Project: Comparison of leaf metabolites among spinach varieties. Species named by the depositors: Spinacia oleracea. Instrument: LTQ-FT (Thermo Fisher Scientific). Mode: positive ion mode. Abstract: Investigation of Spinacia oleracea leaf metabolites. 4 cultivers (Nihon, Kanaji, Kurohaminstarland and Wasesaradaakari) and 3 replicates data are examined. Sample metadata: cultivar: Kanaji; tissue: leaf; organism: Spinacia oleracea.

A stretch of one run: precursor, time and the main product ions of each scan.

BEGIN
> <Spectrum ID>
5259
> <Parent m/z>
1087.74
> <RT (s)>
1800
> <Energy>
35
No.|m/z (Th)|I
1|738.64|278
2|751.99|309
3|799.40|361
4|823.07|293
5|847.04|319
6|860.78|434
7|874.27|375
8|879.99|310
9|883.69|342
10|898.16|1000
11|898.91|957
12|917.71|845
13|1007.10|359
14|1041.82|320
END

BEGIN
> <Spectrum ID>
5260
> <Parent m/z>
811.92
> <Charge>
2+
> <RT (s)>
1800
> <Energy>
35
No.|m/z (Th)|I
1|666.16|84
2|666.88|110
3|680.58|617
4|681.41|66
5|722.84|80
6|723.55|100
7|736.66|310
8|737.43|1000
9|788.93|267
10|793.79|74
11|794.40|66
12|1165.44|111
13|1166.51|144
14|1223.45|65
END

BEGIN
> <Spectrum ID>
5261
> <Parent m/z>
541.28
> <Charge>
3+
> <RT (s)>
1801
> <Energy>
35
No.|m/z (Th)|I
1|491.35|118
2|497.84|46
3|509.66|95
4|525.63|44
5|680.02|67
6|736.50|1000
END

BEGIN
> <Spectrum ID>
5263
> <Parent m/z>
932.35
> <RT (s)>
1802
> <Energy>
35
No.|m/z (Th)|I
1|659.62|226
2|752.33|224
3|766.75|667
4|837.47|271
5|861.10|1000
6|865.68|350
7|878.55|204
8|885.21|189
9|889.49|439
10|894.10|260
11|898.52|594
12|899.79|493
13|911.87|489
14|917.45|757
END

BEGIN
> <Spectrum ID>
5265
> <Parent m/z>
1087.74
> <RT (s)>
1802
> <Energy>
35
No.|m/z (Th)|I
1|696.46|186
2|783.87|224
3|859.51|179
4|860.91|288
5|874.39|212
6|878.38|176
7|897.69|200
8|898.66|1000
9|917.63|251
10|918.36|186
11|964.71|199
12|985.52|189
13|1028.81|359
14|1070.98|395
END

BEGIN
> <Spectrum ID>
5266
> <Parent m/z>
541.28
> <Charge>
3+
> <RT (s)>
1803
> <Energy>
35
No.|m/z (Th)|I
1|491.30|178
2|497.79|69
3|509.66|98
4|525.58|70
5|679.98|51
6|736.50|1000
END

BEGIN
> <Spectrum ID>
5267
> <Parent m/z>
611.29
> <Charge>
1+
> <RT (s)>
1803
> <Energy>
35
No.|m/z (Th)|I
1|195.25|172
2|366.24|92
3|367.31|101
4|370.30|75
5|397.23|303
6|398.23|704
7|399.30|867
8|437.17|94
9|438.12|110
10|448.20|197
11|449.22|680
12|450.18|1000
13|579.26|469
14|593.36|76
END

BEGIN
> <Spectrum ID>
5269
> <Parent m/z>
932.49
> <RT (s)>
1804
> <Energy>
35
No.|m/z (Th)|I
1|433.16|247
2|652.17|221
3|747.35|267
4|760.97|281
5|827.86|477
6|836.88|496
7|851.39|318
8|860.79|1000
9|861.57|904
10|891.40|228
11|893.11|404
12|896.39|226
13|898.64|367
14|917.59|404
END

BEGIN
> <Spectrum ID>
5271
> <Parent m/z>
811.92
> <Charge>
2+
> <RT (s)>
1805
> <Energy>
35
No.|m/z (Th)|I
1|666.99|128
2|680.19|241
3|680.93|545
4|722.87|122
5|723.56|129
6|736.74|479
7|737.44|1000
8|788.96|254
9|794.07|153
10|802.55|76
11|1067.51|72
12|1165.53|119
13|1166.67|157
14|1223.51|74
END

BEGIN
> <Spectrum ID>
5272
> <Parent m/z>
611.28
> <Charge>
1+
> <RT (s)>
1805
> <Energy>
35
No.|m/z (Th)|I
1|195.16|150
2|196.19|103
3|367.17|94
4|370.21|103
5|397.27|384
6|398.21|592
7|399.21|757
8|437.13|113
9|438.27|102
10|448.15|217
11|449.20|657
12|450.21|1000
13|578.67|135
14|579.39|302
END

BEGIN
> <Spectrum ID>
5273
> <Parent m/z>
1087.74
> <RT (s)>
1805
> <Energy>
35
No.|m/z (Th)|I
1|771.12|350
2|799.41|461
3|808.46|332
4|818.62|489
5|851.69|320
6|898.73|1000
7|908.09|324
8|912.03|407
9|917.34|579
10|918.10|375
11|979.72|455
12|1029.05|712
13|1035.13|307
14|1050.15|509
END

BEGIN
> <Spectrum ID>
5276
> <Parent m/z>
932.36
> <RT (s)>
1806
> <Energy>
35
No.|m/z (Th)|I
1|540.14|123
2|560.19|145
3|705.83|185
4|799.48|371
5|823.88|201
6|837.73|234
7|860.24|247
8|861.37|748
9|861.98|133
10|865.87|252
11|881.25|208
12|898.67|1000
13|899.46|531
14|912.07|354
END

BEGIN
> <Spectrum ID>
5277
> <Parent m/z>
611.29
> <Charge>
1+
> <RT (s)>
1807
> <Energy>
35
No.|m/z (Th)|I
1|195.21|132
2|196.18|99
3|366.21|106
4|367.23|135
5|369.22|88
6|397.21|376
7|398.30|843
8|399.35|767
9|437.18|97
10|438.14|120
11|448.24|247
12|449.23|754
13|450.18|1000
14|579.28|420
END

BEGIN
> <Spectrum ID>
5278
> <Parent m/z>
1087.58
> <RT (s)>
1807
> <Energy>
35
No.|m/z (Th)|I
1|803.88|491
2|822.69|572
3|831.16|864
4|846.16|700
5|860.82|837
6|917.96|506
7|962.76|554
8|997.00|846
9|999.82|538
10|1028.28|1000
11|1047.30|483
12|1049.86|769
13|1053.25|954
14|1056.90|671
END

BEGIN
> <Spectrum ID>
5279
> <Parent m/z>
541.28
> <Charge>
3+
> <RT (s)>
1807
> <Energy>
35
No.|m/z (Th)|I
1|491.29|89
2|497.69|41
3|509.57|76
4|525.52|43
5|679.94|80
6|736.52|1000
END

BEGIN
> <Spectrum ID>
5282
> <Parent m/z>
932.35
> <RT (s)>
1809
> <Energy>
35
No.|m/z (Th)|I
1|627.88|217
2|630.32|155
3|688.03|186
4|790.32|457
5|796.52|198
6|799.73|448
7|837.39|274
8|851.99|222
9|855.63|257
10|866.18|264
11|896.81|285
12|898.32|1000
13|899.13|419
14|917.78|153
END

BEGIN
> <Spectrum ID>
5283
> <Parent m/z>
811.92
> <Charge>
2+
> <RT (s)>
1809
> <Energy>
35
No.|m/z (Th)|I
1|666.08|93
2|666.96|179
3|680.03|250
4|680.91|597
5|723.56|170
6|736.67|448
7|737.33|1000
8|737.95|255
9|788.72|214
10|789.40|82
11|793.97|150
12|1165.52|125
13|1166.57|192
14|1223.61|85
END

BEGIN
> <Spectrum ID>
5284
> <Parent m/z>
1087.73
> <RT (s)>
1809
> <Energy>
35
No.|m/z (Th)|I
1|799.82|197
2|823.33|393
3|840.96|262
4|860.72|271
5|861.36|259
6|884.27|256
7|885.11|297
8|898.38|1000
9|905.41|207
10|917.64|399
11|973.47|293
12|985.82|272
13|995.87|217
14|1029.09|228
END

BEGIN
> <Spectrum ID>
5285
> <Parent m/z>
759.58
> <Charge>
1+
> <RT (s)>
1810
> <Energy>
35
No.|m/z (Th)|I
1|359.22|109
2|419.98|82
3|464.47|208
4|496.25|256
5|502.15|356
6|503.28|1000
7|538.92|224
8|563.02|98
9|648.75|224
10|672.98|218
11|699.63|163
12|715.54|707
13|739.93|907
14|741.24|365
END

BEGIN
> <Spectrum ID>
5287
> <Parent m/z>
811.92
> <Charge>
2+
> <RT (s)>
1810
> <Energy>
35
No.|m/z (Th)|I
1|666.28|83
2|667.01|91
3|680.59|630
4|681.45|112
5|723.42|136
6|736.59|276
7|737.39|1000
8|738.67|55
9|788.98|211
10|794.01|106
11|1164.53|64
12|1165.47|119
13|1166.44|158
14|1223.71|107
END

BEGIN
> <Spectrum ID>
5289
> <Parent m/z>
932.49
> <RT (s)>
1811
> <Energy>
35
No.|m/z (Th)|I
1|433.38|257
2|646.26|203
3|704.28|441
4|705.46|216
5|708.85|190
6|714.35|399
7|751.59|221
8|790.38|344
9|837.02|221
10|840.82|342
11|861.10|1000
12|898.74|893
13|899.56|428
14|917.80|212
END

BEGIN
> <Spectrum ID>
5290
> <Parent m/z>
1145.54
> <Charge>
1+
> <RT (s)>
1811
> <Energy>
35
No.|m/z (Th)|I
1|883.49|1000
2|1013.48|220
END

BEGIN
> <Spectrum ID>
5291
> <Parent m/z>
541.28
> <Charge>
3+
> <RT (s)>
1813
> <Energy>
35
No.|m/z (Th)|I
1|491.31|139
2|497.86|57
3|509.68|91
4|525.51|52
5|736.48|1000
END

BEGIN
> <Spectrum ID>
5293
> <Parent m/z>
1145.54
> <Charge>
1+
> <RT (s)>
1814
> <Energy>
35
No.|m/z (Th)|I
1|921.33|351
2|1110.88|598
3|1113.06|1000
END

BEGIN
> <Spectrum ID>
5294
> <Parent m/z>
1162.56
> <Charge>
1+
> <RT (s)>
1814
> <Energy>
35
No.|m/z (Th)|I
1|681.14|196
2|898.77|468
3|1057.48|146
4|1104.57|1000
END

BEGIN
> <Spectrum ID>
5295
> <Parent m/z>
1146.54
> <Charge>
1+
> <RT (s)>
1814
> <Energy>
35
No.|m/z (Th)|I
1|729.43|722
2|887.60|563
3|1048.12|1000
4|1088.24|667
5|1127.95|857
END

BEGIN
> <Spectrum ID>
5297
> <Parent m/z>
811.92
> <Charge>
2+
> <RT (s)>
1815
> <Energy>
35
No.|m/z (Th)|I
1|666.18|65
2|666.91|148
3|680.18|263
4|680.81|450
5|681.47|132
6|723.18|192
7|728.37|74
8|736.68|347
9|737.40|1000
10|788.97|285
11|794.01|108
12|1165.47|121
13|1166.56|207
14|1223.62|66
END

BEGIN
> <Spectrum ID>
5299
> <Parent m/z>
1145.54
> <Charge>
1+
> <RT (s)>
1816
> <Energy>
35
No.|m/z (Th)|I
1|696.82|149
2|765.49|146
3|1059.40|628
4|1099.36|430
5|1101.39|1000
END

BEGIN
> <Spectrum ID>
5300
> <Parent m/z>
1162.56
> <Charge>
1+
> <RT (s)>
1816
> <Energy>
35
No.|m/z (Th)|I
1|609.98|106
2|884.13|376
3|1087.37|92
4|1123.98|94
5|1132.10|151
6|1135.37|1000
END

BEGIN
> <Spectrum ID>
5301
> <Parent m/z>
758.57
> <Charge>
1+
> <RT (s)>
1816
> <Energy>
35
No.|m/z (Th)|I
1|311.37|633
2|341.28|338
3|477.85|291
4|496.54|486
5|502.40|749
6|504.83|337
7|578.24|480
8|582.01|293
9|592.76|833
10|646.60|636
11|699.22|351
12|713.94|312
13|717.58|320
14|740.19|1000
END
